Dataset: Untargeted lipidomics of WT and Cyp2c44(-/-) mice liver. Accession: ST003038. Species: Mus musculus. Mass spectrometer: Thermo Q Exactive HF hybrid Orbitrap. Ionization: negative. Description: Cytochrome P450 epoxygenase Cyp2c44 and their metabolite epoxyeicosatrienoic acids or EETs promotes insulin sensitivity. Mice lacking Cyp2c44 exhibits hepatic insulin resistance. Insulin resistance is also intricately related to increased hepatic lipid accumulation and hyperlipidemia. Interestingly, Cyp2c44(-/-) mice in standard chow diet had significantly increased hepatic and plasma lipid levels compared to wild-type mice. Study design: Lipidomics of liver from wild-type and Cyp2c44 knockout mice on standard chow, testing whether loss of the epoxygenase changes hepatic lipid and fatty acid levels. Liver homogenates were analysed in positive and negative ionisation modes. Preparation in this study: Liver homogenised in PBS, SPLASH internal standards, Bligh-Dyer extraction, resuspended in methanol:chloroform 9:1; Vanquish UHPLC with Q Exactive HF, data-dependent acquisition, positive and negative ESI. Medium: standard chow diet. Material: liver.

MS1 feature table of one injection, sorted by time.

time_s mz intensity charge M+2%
299 608.3186 5.4e5 1 -
299 384.2554 3.6e5 1 -
299 552.3098 2.9e5 - -
299 264.1609 2.5e5 - -
299 480.3101 2.5e5 - -
299 590.3120 2.1e5 - -
299 393.3018 1.4e5 - -
299 418.3083 1.3e5 - -
300 451.3438 3.6e5 1 -
300 321.2444 2.0e5 - -
300 550.3523 1.5e5 1 -
302 798.4426 1.8e5 1 -
303 784.4270 2.1e5 1 -
303 299.0968 1.9e5 - -
303 539.3218 1.9e5 - -
304 444.3340 5.9e5 1 -
304 339.2008 2.0e5 - -
305 526.2948 8.0e5 1 -
306 532.3051 3.4e5 - -
306 392.2641 2.2e5 - -
308 520.2664 2.8e5 - -
308 954.4475 1.1e5 1 -
309 616.3618 1.2e6 1 -
309 696.3731 4.3e5 1 -
309 343.2286 2.9e5 1 -
309 509.2892 2.9e5 - -
309 337.2759 1.8e5 - -
309 768.3947 1.3e5 - -
309 511.3269 1.2e5 - -
309 710.3895 1.1e5 - -
309 680.3785 1.1e5 - -
310 383.2812 3.9e5 1 -
310 973.6269 1.7e5 - -
310 1010.5111 1.4e5 1 -
310 572.3845 1.4e5 - -
311 1087.6956 8.4e5 - -
311 634.3343 6.5e5 1 -
311 556.3182 3.9e5 1 -
311 594.3409 3.6e5 - -
311 442.2972 3.4e5 - -
311 506.2897 1.9e5 - -
311 437.3279 1.6e5 - -
312 416.2811 6.7e5 - -
312 506.3251 3.5e5 - -
312 523.3648 1.4e5 - -
313 319.2283 2.8e5 - -
314 470.3485 1.3e6 1 -
314 965.6811 5.5e5 - -
314 300.9637 3.3e5 - -
314 510.2851 3.1e5 - -
314 1103.6495 3.1e5 1 -
314 1025.6355 2.1e5 - -
314 582.3404 1.9e5 - -
314 624.2912 1.6e5 - -
314 489.2494 1.6e5 - -
314 259.1674 1.4e5 - -
314 653.4274 1.3e5 - -
314 598.4389 1.2e5 - -
315 336.2552 5.7e5 - -
315 258.9162 2.6e5 - -
315 584.3554 2.6e5 - -
317 432.3333 4.6e5 - -
317 398.2702 2.2e5 - -
317 282.2526 1.3e5 - -
318 345.2440 1.4e6 - -
318 1119.6839 1.8e5 - -
319 395.3169 7.7e5 1 -
319 656.3787 5.8e5 - -
319 423.3123 1.9e5 - -
320 642.3613 6.9e5 1 -
320 485.3375 6.4e5 - -
320 275.2019 6.0e5 - -
320 413.3281 5.2e5 1 -
320 628.3472 2.0e5 - -
320 722.3907 1.6e5 - -
320 399.3494 1.3e5 - -
320 437.3287 1.2e5 - -
320 482.3574 1.1e5 - -
321 712.4049 1.2e6 1 -
321 407.3171 9.1e5 1 -
321 439.3430 6.3e5 1 -
321 341.3065 4.4e5 - -
321 285.2439 2.1e5 - -
321 1010.5109 1.6e5 1 -
322 947.6113 1.2e6 1 18
322 520.2655 9.2e5 1 -
322 931.5802 6.2e5 1 -
322 726.4204 5.4e5 1 -
322 449.9013 4.6e5 - -
322 454.6776 4.5e5 - -
322 927.5460 2.4e5 - -
322 524.2994 1.8e5 - -
323 1358.8497 1.3e6 1 25
323 552.2049 2.7e5 - -
323 536.2406 1.5e5 - -
323 487.2915 1.4e5 - -
324 572.3836 1.2e6 - -
324 1426.9129 4.9e5 1 42
324 634.3726 4.5e5 - -
324 300.9670 2.1e5 - -
324 415.2705 1.2e5 - -
324 1062.6839 1.2e5 - -
326 506.3252 5.7e5 1 -
326 1094.7404 3.7e5 - -
326 466.2935 2.4e5 - -
326 409.3090 2.4e5 - -
326 999.6428 2.2e5 1 -
326 1494.9743 2.1e5 - -
327 1087.6956 1.3e6 1 22
327 634.3341 6.2e5 1 -
327 319.2284 5.5e5 - -
327 556.3171 4.2e5 - -
327 568.3263 2.8e5 - -
327 554.3447 2.6e5 - -
327 682.3937 1.8e5 - -
327 283.2283 1.4e5 - -
327 558.3158 1.1e5 - -
328 554.3091 7.7e5 1 -
328 528.3097 7.0e5 - -
328 922.4580 3.8e5 1 -
329 650.3677 6.2e5 1 -
329 437.2680 4.1e5 - -
329 668.3789 2.4e5 - -
329 684.4095 1.8e5 - -
329 592.3257 1.4e5 - -
329 698.4247 1.3e5 1 -
329 948.4740 1.3e5 - -
330 738.4208 2.0e5 - -
332 752.4364 7.2e5 1 17
332 458.2746 6.8e5 - -
332 423.3487 6.6e5 1 -
332 596.3571 3.4e5 - -
332 564.3312 2.6e5 - -
332 676.3843 1.6e5 - -
332 857.4308 1.6e5 - -
333 350.2708 4.8e5 - -
333 484.3306 3.3e5 - -
333 546.3190 2.8e5 - -
333 384.2583 1.6e5 - -
333 620.3584 1.2e5 - -
334 546.2818 9.5e5 1 -
334 550.3162 6.0e5 1 -
334 1436.8978 5.2e5 - -
334 931.5815 5.2e5 - -
334 592.2880 2.0e5 - -
334 422.3378 1.8e5 - -
334 578.2180 1.7e5 - -
334 562.2547 1.5e5 - -
335 504.3102 1.3e6 1 -
335 584.3571 1.1e6 1 -
335 321.2443 4.1e5 - -
335 421.3335 3.6e5 - -
335 979.5779 2.8e5 1 -
336 524.3366 6.6e5 1 -
336 599.3208 5.6e5 - -
336 580.3265 4.3e5 1 -
337 353.3070 9.5e5 1 -
337 652.3835 5.4e5 - -
337 666.3626 3.6e5 1 -
337 680.4146 2.6e5 1 -
337 492.3103 2.2e5 1 -
337 524.3006 1.4e5 - -
339 650.3681 8.7e5 1 -
339 339.2338 5.6e5 - -
339 668.3790 2.9e5 - -
339 631.3421 1.7e5 - -
339 597.3614 1.3e5 - -
340 451.3437 4.9e5 1 -
340 557.3633 3.6e5 1 -
341 666.3984 5.7e5 1 -
341 676.4204 3.1e5 - -
341 682.3938 1.9e5 - -
342 681.2968 8.3e5 - -
342 576.3309 7.7e5 1 -
342 496.3054 5.4e5 - -
342 248.9608 1.1e5 - -
343 434.2740 1.2e6 - -
343 411.3491 8.6e5 1 -
343 690.3992 7.7e5 1 -
343 368.2808 6.6e5 - -
343 355.3226 6.4e5 - -
343 389.2836 3.0e5 - -
343 503.3159 2.8e5 - -
343 597.4024 1.7e5 - -
344 578.3102 1.3e6 1 -
344 231.9319 1.3e6 - -
344 397.2602 1.1e6 - -
344 702.3602 1.0e6 1 -
344 509.3855 9.7e5 1 -
344 473.2836 7.8e5 1 -
344 423.3490 7.3e5 - -
344 439.3437 6.9e5 - -
344 265.1484 6.7e5 - -
344 539.3964 6.7e5 1 -
344 497.3857 6.3e5 1 -
344 541.4122 6.1e5 1 -
344 425.3283 6.0e5 1 -
344 455.3756 5.9e5 - -
344 553.4121 5.9e5 1 -
344 525.3816 5.8e5 - -
